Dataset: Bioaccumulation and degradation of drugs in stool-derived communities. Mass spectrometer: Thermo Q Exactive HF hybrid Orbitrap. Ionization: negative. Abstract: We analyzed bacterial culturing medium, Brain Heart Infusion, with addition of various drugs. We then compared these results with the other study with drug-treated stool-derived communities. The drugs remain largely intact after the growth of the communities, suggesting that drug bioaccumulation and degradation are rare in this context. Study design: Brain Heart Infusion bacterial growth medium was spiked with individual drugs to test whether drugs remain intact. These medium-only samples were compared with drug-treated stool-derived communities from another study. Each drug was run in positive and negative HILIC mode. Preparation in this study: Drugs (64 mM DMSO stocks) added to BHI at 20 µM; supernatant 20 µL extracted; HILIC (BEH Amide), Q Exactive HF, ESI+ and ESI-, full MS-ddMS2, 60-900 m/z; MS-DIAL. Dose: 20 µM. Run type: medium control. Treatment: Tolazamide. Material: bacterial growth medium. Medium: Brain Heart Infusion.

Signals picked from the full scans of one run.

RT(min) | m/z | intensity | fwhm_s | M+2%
1.06 | 227.067 | 3.1e5 | 4 | -
1.06 | 232.932 | 2.1e5 | 4 | -
1.06 | 263.104 | 1.8e5 | 3 | -
1.06 | 439.256 | 1.8e5 | 5 | -
1.07 | 425.241 | 1.1e6 | 11 | -
1.07 | 399.189 | 9.8e5 | 4 | -
1.07 | 152.035 | 5.3e5 | 6 | -
1.07 | 305.023 | 2.1e5 | 5 | -
1.07 | 453.163 | 3.3e5 | 2 | -
1.07 | 117.375 | 2.8e5 | 4 | -
1.07 | 320.099 | 2.6e5 | 6 | -
1.07 | 473.166 | 2.3e5 | 4 | -
1.07 | 433.176 | 2.0e5 | 4 | -
1.07 | 240.017 | 1.9e5 | 7 | -
1.07 | 96.959 | 1.9e5 | 5 | -
1.07 | 214.072 | 1.7e5 | 7 | -
1.07 | 204.981 | 1.4e5 | 6 | -
1.08 | 181.098 | 6.8e5 | 5 | -
1.08 | 470.172 | 5.0e5 | 4 | -
1.08 | 325.013 | 4.0e5 | 5 | -
1.08 | 397.033 | 3.6e5 | 4 | -
1.08 | 261.065 | 3.5e5 | 3 | -
1.08 | 365.097 | 3.4e5 | 4 | -
1.08 | 535.187 | 2.3e5 | 4 | -
1.08 | 153.066 | 2.1e5 | 5 | -
1.08 | 279.858 | 1.5e5 | 3 | -
1.09 | 68.995 | 1.2e6 | 24 | -
1.09 | 343.151 | 1.2e6 | 7 | -
1.09 | 212.104 | 6.5e5 | 7 | -
1.09 | 215.103 | 6.5e5 | 7 | -
1.09 | 226.085 | 4.7e5 | 4 | -
1.09 | 176.997 | 4.2e5 | 15 | -
1.09 | 165.066 | 3.8e5 | 4 | -
1.09 | 293.076 | 2.3e5 | 6 | -
1.09 | 162.839 | 2.2e5 | 12 | -
1.09 | 229.083 | 2.0e5 | 22 | -
1.09 | 323.014 | 1.8e5 | 5 | -
1.09 | 162.982 | 1.6e5 | 5 | -
1.09 | 279.018 | 1.6e5 | 10 | -
1.09 | 131.071 | 1.5e5 | 7 | -
1.09 | 146.987 | 1.3e5 | 5 | -
1.09 | 148.062 | 8.7e5 | 7 | -
1.09 | 315.120 | 2.9e5 | 4 | -
1.09 | 160.841 | 2.7e5 | 10 | -
1.09 | 111.008 | 2.2e5 | 3 | -
1.09 | 193.995 | 2.0e5 | 7 | -
1.09 | 566.284 | 1.9e5 | 4 | -
1.09 | 325.185 | 1.7e5 | 6 | -
1.09 | 257.006 | 1.7e5 | 9 | -
1.09 | 117.055 | 1.6e5 | 6 | -
1.09 | 189.076 | 1.5e5 | 5 | -
1.09 | 243.045 | 1.4e5 | 3 | -
1.09 | 181.071 | 1.4e5 | 2 | -
1.09 | 64.769 | 1.4e5 | 5 | -
1.09 | 255.135 | 1.3e5 | 6 | -
1.09 | 427.041 | 1.3e5 | 2 | -
1.09 | 179.056 | 1.3e5 | 31 | -
1.09 | 207.008 | 1.3e5 | 8 | -
1.09 | 504.160 | 1.3e5 | 3 | -
1.09 | 369.037 | 1.3e5 | 7 | -
1.10 | 438.199 | 1.7e5 | 2 | -
1.10 | 325.141 | 1.6e5 | 4 | -
1.10 | 226.108 | 1.5e5 | 5 | -
1.11 | 519.159 | 7.5e5 | 4 | -
1.11 | 428.167 | 1.6e5 | 6 | -
1.11 | 367.112 | 1.5e5 | 4 | -
1.11 | 137.035 | 1.4e5 | 9 | -
1.11 | 487.187 | 1.3e6 | 3 | -
1.11 | 80.964 | 1.6e5 | 4 | -
1.11 | 475.182 | 1.5e5 | 5 | -
1.12 | 202.108 | 7.5e5 | 7 | -
1.12 | 295.053 | 2.2e5 | 5 | -
1.12 | 401.205 | 1.7e5 | 7 | -
1.13 | 147.029 | 1.3e6 | 7 | -
1.13 | 225.147 | 3.9e5 | 2 | -
1.13 | 290.034 | 3.7e5 | 6 | -
1.13 | 228.100 | 2.4e5 | 6 | -
1.13 | 167.082 | 2.3e5 | 5 | -
1.13 | 317.135 | 2.1e5 | 5 | -
1.13 | 89.020 | 2.0e5 | 1 | -
1.13 | 206.013 | 1.9e5 | 13 | -
1.13 | 472.188 | 1.7e5 | 4 | -
1.13 | 568.299 | 1.6e5 | 19 | -
1.13 | 161.026 | 1.5e5 | 9 | -
1.13 | 155.082 | 1.4e5 | 3 | -
1.13 | 500.216 | 1.4e5 | 8 | -
1.14 | 455.216 | 1.1e6 | 4 | -
1.14 | 186.077 | 2.6e5 | 10 | -
1.14 | 238.049 | 2.6e5 | 6 | -
1.14 | 263.080 | 2.5e5 | 6 | -
1.14 | 225.153 | 2.3e5 | 4 | -
1.14 | 316.065 | 2.1e5 | 7 | -
1.14 | 430.183 | 1.3e5 | 4 | -
1.14 | 168.066 | 1.1e6 | 8 | -
1.14 | 201.051 | 2.2e5 | 7 | -
1.14 | 248.078 | 2.2e5 | 7 | -
1.15 | 101.024 | 6.4e5 | 10 | -
1.15 | 283.130 | 2.6e5 | 12 | -
1.15 | 327.029 | 2.4e5 | 13 | -
1.15 | 196.072 | 2.2e5 | 7 | -
1.15 | 477.197 | 1.4e5 | 4 | -
1.16 | 174.077 | 1.3e6 | 5 | -
1.16 | 203.997 | 5.5e5 | 7 | -
1.16 | 230.067 | 4.5e5 | 9 | -
1.16 | 179.038 | 3.7e5 | 10 | -
1.16 | 227.169 | 3.2e5 | 4 | -
1.16 | 296.125 | 1.6e5 | 10 | -
1.18 | 89.007 | 4.7e5 | 2 | -
1.18 | 171.946 | 3.1e5 | 16 | -
1.18 | 235.926 | 1.7e5 | 13 | -
1.18 | 169.061 | 1.5e5 | 12 | -
1.19 | 211.072 | 1.3e6 | 5 | -
1.19 | 175.061 | 6.3e5 | 10 | -
1.19 | 376.165 | 5.5e5 | 16 | -
1.19 | 182.093 | 3.3e5 | 8 | -
1.19 | 292.103 | 4.7e5 | 8 | -
1.19 | 258.092 | 3.2e5 | 7 | -
1.19 | 335.092 | 2.5e5 | 10 | -
1.19 | 403.184 | 2.3e5 | 14 | -
1.19 | 378.161 | 2.0e5 | 14 | -
1.19 | 454.181 | 1.7e5 | 16 | -
1.19 | 314.115 | 1.7e5 | 5 | -
1.19 | 364.152 | 1.6e5 | 8 | -
1.19 | 128.959 | 1.5e5 | 14 | -
1.19 | 171.066 | 1.4e5 | 8 | -
1.19 | 89.029 | 1.3e5 | 6 | -
1.19 | 254.103 | 1.3e5 | 6 | -
1.19 | 362.111 | 1.3e5 | 10 | -
1.19 | 138.055 | 1.3e5 | 17 | -
1.20 | 80.916 | 4.6e5 | 2 | -
1.20 | 310.097 | 2.8e5 | 7 | -
1.20 | 273.146 | 2.0e5 | 8 | -
1.20 | 326.111 | 1.7e5 | 6 | -
1.20 | 89.027 | 1.4e5 | 1 | -
1.21 | 164.035 | 1.4e5 | 10 | -
1.21 | 78.918 | 9.2e5 | 3 | -
1.21 | 213.124 | 7.2e5 | 13 | -
1.21 | 226.120 | 5.1e5 | 9 | -
1.21 | 157.011 | 1.7e5 | 9 | -
1.21 | 185.056 | 1.3e5 | 10 | -
1.22 | 389.147 | 1.5e5 | 6 | -
1.22 | 160.051 | 1.4e5 | 5 | -
1.23 | 204.041 | 1.0e6 | 6 | -
1.23 | 317.948 | 1.5e5 | 5 | -
1.23 | 319.945 | 1.3e5 | 4 | -
1.23 | 113.024 | 3.5e5 | 13 | -
1.23 | 239.077 | 1.9e5 | 4 | -
1.23 | 223.072 | 1.3e5 | 8 | -
1.23 | 197.012 | 1.3e5 | 11 | -
1.24 | 149.045 | 5.1e5 | 5 | -
1.24 | 345.121 | 5.0e5 | 8 | -
1.24 | 131.034 | 2.6e5 | 7 | -
1.24 | 356.044 | 2.4e5 | 5 | -
1.24 | 502.231 | 1.8e5 | 10 | -
1.24 | 228.971 | 1.3e5 | 10 | -
1.25 | 195.051 | 3.0e5 | 5 | -
1.25 | 204.791 | 2.2e5 | 11 | -
1.26 | 299.115 | 1.3e6 | 8 | -
1.26 | 269.114 | 2.2e5 | 43 | -
1.26 | 354.046 | 2.0e5 | 5 | -
1.26 | 230.970 | 1.6e5 | 9 | -
1.26 | 320.125 | 6.5e5 | 7 | -
1.26 | 229.119 | 6.5e5 | 9 | -
1.26 | 257.114 | 6.3e5 | 19 | -
1.26 | 435.189 | 3.3e5 | 6 | -
1.26 | 309.046 | 2.2e5 | 8 | -
1.26 | 527.226 | 1.9e5 | 11 | -
1.26 | 270.073 | 1.3e5 | 6 | -
1.26 | 227.116 | 1.3e5 | 3 | -
1.26 | 200.092 | 1.3e5 | 15 | -
1.27 | 287.004 | 7.5e5 | 7 | 86
1.27 | 379.041 | 5.3e5 | 7 | 97
1.27 | 226.986 | 3.2e5 | 4 | -
1.27 | 421.118 | 2.8e5 | 10 | -
1.27 | 333.083 | 1.9e5 | 8 | -
1.28 | 224.988 | 3.1e5 | 5 | -
1.28 | 373.173 | 2.8e5 | 4 | -
1.28 | 259.055 | 1.8e5 | 4 | -
1.28 | 311.044 | 2.4e5 | 8 | -
1.28 | 321.071 | 2.1e5 | 8 | -
1.29 | 61.987 | 6.3e5 | 11 | -
1.30 | 144.923 | 6.3e5 | 34 | -
1.30 | 140.985 | 2.6e5 | 11 | -
1.30 | 229.976 | 2.1e5 | 3 | -
1.30 | 276.120 | 1.9e5 | 4 | -
1.30 | 338.136 | 1.8e5 | 5 | -
1.30 | 108.045 | 1.5e5 | 17 | -
1.30 | 314.172 | 5.9e5 | 19 | -
1.30 | 358.162 | 3.1e5 | 5 | -
1.30 | 197.093 | 2.9e5 | 15 | -
1.30 | 309.028 | 2.3e5 | 10 | -
1.30 | 307.030 | 2.3e5 | 9 | -
1.30 | 259.094 | 1.8e5 | 8 | -
1.30 | 261.109 | 1.6e5 | 4 | -
1.30 | 132.054 | 1.6e5 | 6 | -
1.30 | 454.084 | 1.4e5 | 8 | -
1.30 | 299.772 | 1.3e5 | 8 | -
1.30 | 452.086 | 1.3e5 | 6 | -
1.30 | 471.246 | 1.3e5 | 5 | -
1.31 | 182.045 | 5.0e5 | 9 | -
1.31 | 248.741 | 2.4e5 | 8 | -
1.31 | 444.181 | 1.4e5 | 13 | -
1.31 | 241.758 | 1.4e5 | 10 | -
1.32 | 380.146 | 4.8e5 | 5 | -
1.32 | 394.098 | 4.7e5 | 8 | -
1.32 | 396.096 | 4.4e5 | 8 | -
1.32 | 206.789 | 3.7e5 | 11 | -
1.32 | 252.737 | 3.6e5 | 9 | -
1.32 | 251.023 | 2.4e5 | 10 | -
1.32 | 285.708 | 2.3e5 | 8 | -
1.32 | 505.167 | 2.1e5 | 6 | -
1.32 | 375.605 | 1.9e5 | 5 | -
1.32 | 239.140 | 1.7e5 | 7 | -
1.32 | 182.824 | 1.6e5 | 8 | -
1.32 | 450.189 | 1.5e5 | 9 | -
1.32 | 345.719 | 1.3e5 | 8 | -
1.33 | 131.054 | 1.4e6 | 6 | -
1.33 | 296.687 | 5.3e5 | 8 | -
1.33 | 295.030 | 2.5e5 | 8 | -
1.33 | 335.110 | 2.1e5 | 6 | -
1.33 | 130.044 | 1.9e5 | 6 | -
1.33 | 287.706 | 1.8e5 | 8 | -
1.33 | 130.056 | 1.7e5 | 4 | -
1.33 | 275.981 | 1.5e5 | 6 | -
1.33 | 343.013 | 1.4e5 | 6 | -
1.33 | 339.120 | 1.4e5 | 7 | -
1.33 | 329.014 | 4.7e5 | 7 | 99
1.33 | 250.057 | 4.5e5 | 8 | -
1.33 | 292.691 | 2.4e5 | 5 | -
1.33 | 297.028 | 2.3e5 | 8 | -
1.33 | 198.038 | 2.1e5 | 6 | -
1.33 | 331.655 | 1.9e5 | 8 | -
1.33 | 329.658 | 1.7e5 | 7 | -
1.34 | 294.689 | 5.5e5 | 7 | -
1.34 | 250.739 | 5.4e5 | 9 | -
1.34 | 204.051 | 5.2e5 | 6 | -
1.34 | 130.077 | 4.6e5 | 4 | -
1.34 | 423.116 | 2.8e5 | 11 | -
1.34 | 289.012 | 1.8e5 | 13 | -
1.34 | 222.765 | 1.8e5 | 10 | -
1.34 | 301.769 | 1.7e5 | 10 | -
1.34 | 196.061 | 1.6e5 | 8 | -
1.34 | 373.607 | 1.5e5 | 5 | -
1.34 | 377.603 | 1.4e5 | 7 | -
1.34 | 341.016 | 1.3e5 | 7 | -
1.35 | 171.041 | 6.7e5 | 5 | -
1.35 | 283.978 | 6.5e5 | 5 | -
1.35 | 285.976 | 6.4e5 | 5 | -
1.35 | 250.091 | 4.2e5 | 8 | -
1.35 | 145.050 | 2.4e5 | 15 | -
1.35 | 133.044 | 2.1e5 | 2 | -
1.35 | 208.786 | 2.0e5 | 10 | -
1.35 | 298.685 | 1.9e5 | 8 | -
1.35 | 133.021 | 8.0e5 | 3 | -
1.35 | 214.974 | 1.4e5 | 4 | -
1.36 | 239.004 | 5.1e5 | 4 | -
1.36 | 356.147 | 2.6e5 | 4 | -
1.36 | 383.146 | 2.1e5 | 7 | -
1.36 | 507.165 | 1.6e5 | 7 | -
1.36 | 281.998 | 1.4e5 | 7 | -
1.37 | 241.002 | 4.9e5 | 4 | -
1.37 | 477.199 | 4.1e5 | 10 | -
1.37 | 474.246 | 1.9e5 | 5 | -
1.37 | 133.077 | 9.3e5 | 4 | -
1.37 | 387.189 | 3.5e5 | 5 | -
1.37 | 361.162 | 1.8e5 | 10 | -
1.37 | 409.172 | 1.5e5 | 4 | -
1.38 | 219.077 | 7.9e5 | 9 | -
1.38 | 177.040 | 5.3e5 | 13 | -
1.38 | 202.018 | 3.1e5 | 8 | -
1.38 | 142.050 | 2.9e5 | 11 | -
1.38 | 71.013 | 2.5e5 | 12 | -
1.38 | 307.012 | 2.2e5 | 4 | -
1.38 | 305.014 | 2.1e5 | 3 | -
1.38 | 421.173 | 1.6e5 | 5 | -
1.39 | 293.136 | 6.3e5 | 5 | -
1.39 | 475.183 | 5.0e5 | 4 | -
1.39 | 489.200 | 3.8e5 | 5 | -
1.39 | 199.108 | 3.8e5 | 10 | -
1.39 | 385.173 | 3.5e5 | 4 | -
1.39 | 181.098 | 3.1e5 | 5 | -
1.39 | 165.066 | 2.5e5 | 5 | -
1.39 | 227.040 | 2.5e5 | 4 | -
1.39 | 273.071 | 2.5e5 | 7 | -
1.40 | 451.184 | 1.2e6 | 4 | -
1.40 | 243.099 | 1.1e6 | 9 | -
1.40 | 425.241 | 1.1e6 | 10 | -
1.40 | 61.987 | 7.3e5 | 15 | -
1.40 | 267.109 | 4.9e5 | 8 | -
1.40 | 114.019 | 4.1e5 | 8 | -
1.40 | 240.028 | 3.5e5 | 9 | -
1.40 | 487.184 | 3.5e5 | 5 | -
1.40 | 325.013 | 3.2e5 | 6 | -
1.40 | 285.065 | 3.0e5 | 10 | -
1.40 | 432.163 | 2.5e5 | 8 | -
1.40 | 226.085 | 2.3e5 | 5 | -
1.40 | 511.183 | 2.1e5 | 6 | -
1.40 | 101.933 | 1.5e5 | 19 | -
1.40 | 466.147 | 1.3e5 | 4 | -
1.40 | 263.062 | 1.3e5 | 4 | -
1.40 | 130.078 | 1.3e5 | 5 | -
1.40 | 453.200 | 6.6e5 | 5 | -
1.40 | 183.113 | 5.5e5 | 14 | -
1.40 | 338.109 | 2.6e5 | 7 | -
1.40 | 436.184 | 2.6e5 | 5 | -
1.40 | 227.168 | 2.3e5 | 6 | -
1.40 | 227.043 | 2.1e5 | 4 | -
1.40 | 287.994 | 1.6e5 | 10 | -
1.40 | 395.146 | 1.5e5 | 6 | -
1.40 | 427.184 | 1.4e5 | 5 | -
1.40 | 89.008 | 1.4e5 | 11 | -
1.40 | 215.067 | 1.3e5 | 12 | -
1.40 | 89.039 | 1.3e5 | 11 | -
1.41 | 382.162 | 6.1e5 | 5 | -
1.41 | 182.996 | 5.4e5 | 11 | -
1.41 | 222.974 | 4.7e5 | 12 | -
1.41 | 430.147 | 2.5e5 | 5 | -
1.41 | 293.076 | 2.1e5 | 7 | -
1.41 | 316.151 | 2.1e5 | 5 | -
1.41 | 256.838 | 2.0e5 | 15 | -
1.41 | 195.054 | 1.3e5 | 4 | -
1.42 | 100.933 | 9.6e5 | 20 | -
1.42 | 426.244 | 2.6e5 | 7 | -
1.42 | 406.162 | 2.1e5 | 6 | -
1.42 | 384.178 | 1.7e5 | 9 | -
1.42 | 391.136 | 1.6e5 | 8 | -
1.42 | 344.146 | 1.4e5 | 7 | -
1.42 | 263.071 | 1.3e6 | 15 | -
1.42 | 314.115 | 1.2e6 | 6 | -
1.42 | 135.054 | 5.2e5 | 11 | -
1.42 | 167.001 | 3.8e5 | 7 | -
1.42 | 262.039 | 3.3e5 | 7 | -
1.42 | 96.008 | 2.4e5 | 6 | -
1.42 | 257.078 | 2.1e5 | 7 | -
1.42 | 438.200 | 1.9e5 | 7 | -
1.42 | 336.130 | 1.9e5 | 7 | -
1.42 | 255.098 | 1.4e5 | 15 | -
1.42 | 270.059 | 1.4e5 | 7 | -
1.43 | 159.046 | 5.6e5 | 13 | -
1.43 | 247.044 | 2.9e5 | 14 | -
1.43 | 112.963 | 2.5e5 | 8 | -
1.43 | 359.146 | 2.5e5 | 6 | -
1.43 | 182.057 | 2.1e5 | 5 | -
1.43 | 198.077 | 1.9e5 | 11 | -
1.43 | 157.061 | 1.7e5 | 9 | -
1.43 | 306.120 | 1.7e5 | 9 | -
1.43 | 361.125 | 1.6e5 | 6 | -
1.43 | 238.049 | 1.4e5 | 3 | -
1.44 | 270.099 | 3.3e5 | 5 | -
1.44 | 303.083 | 2.6e5 | 7 | -
1.44 | 213.088 | 1.9e5 | 9 | -
1.44 | 274.130 | 1.7e5 | 8 | -
1.44 | 126.066 | 1.5e5 | 6 | -
1.44 | 388.188 | 3.3e5 | 7 | -
1.44 | 215.973 | 3.0e5 | 12 | -
1.44 | 216.051 | 2.9e5 | 7 | -
1.44 | 332.021 | 2.4e5 | 8 | -
1.44 | 246.065 | 2.4e5 | 7 | -
1.44 | 358.199 | 1.9e5 | 7 | -
1.45 | 133.077 | 1.1e6 | 2 | -
1.45 | 133.020 | 8.6e5 | 2 | -
1.45 | 367.162 | 3.9e5 | 5 | -
1.45 | 313.141 | 3.1e5 | 6 | -
1.45 | 271.021 | 1.5e5 | 37 | -
1.45 | 301.997 | 1.4e5 | 6 | -
1.46 | 411.225 | 6.6e5 | 10 | -
1.46 | 201.088 | 4.9e5 | 9 | -
1.46 | 133.057 | 3.9e5 | 3 | -
1.46 | 202.072 | 2.7e5 | 9 | -
1.46 | 232.975 | 2.5e5 | 13 | -
1.46 | 290.125 | 2.5e5 | 5 | -
1.46 | 201.038 | 1.4e5 | 11 | -
1.46 | 193.036 | 1.4e5 | 5 | -
1.46 | 125.046 | 9.7e5 | 4 | -
1.46 | 211.091 | 7.2e5 | 7 | -
1.46 | 133.045 | 5.0e5 | 6 | -
1.46 | 246.088 | 4.9e5 | 6 | -
1.46 | 199.061 | 2.4e5 | 18 | -
1.46 | 337.030 | 2.0e5 | 10 | -
1.46 | 158.070 | 1.7e5 | 7 | -
1.46 | 410.160 | 1.7e5 | 6 | -
1.46 | 158.050 | 1.5e5 | 13 | -
1.46 | 151.051 | 1.3e5 | 6 | -
1.46 | 373.162 | 1.3e5 | 5 | -
1.47 | 203.082 | 2.3e5 | 7 | -
1.47 | 311.169 | 1.8e5 | 14 | -
1.48 | 216.087 | 1.5e6 | 5 | -
1.48 | 350.146 | 1.5e5 | 3 | -
1.48 | 298.104 | 1.4e5 | 5 | -
1.49 | 369.130 | 3.2e5 | 5 | -
1.49 | 300.073 | 2.1e5 | 5 | -
1.49 | 339.123 | 1.8e5 | 5 | -
1.49 | 133.021 | 7.3e5 | 5 | -
1.49 | 258.062 | 4.0e5 | 5 | -
1.49 | 213.059 | 3.9e5 | 5 | -
1.50 | 156.100 | 2.2e5 | 3 | -
1.50 | 250.030 | 2.1e5 | 5 | -
1.50 | 183.041 | 1.5e5 | 11 | -
1.51 | 248.033 | 5.2e5 | 5 | -
1.51 | 346.115 | 4.3e5 | 5 | -
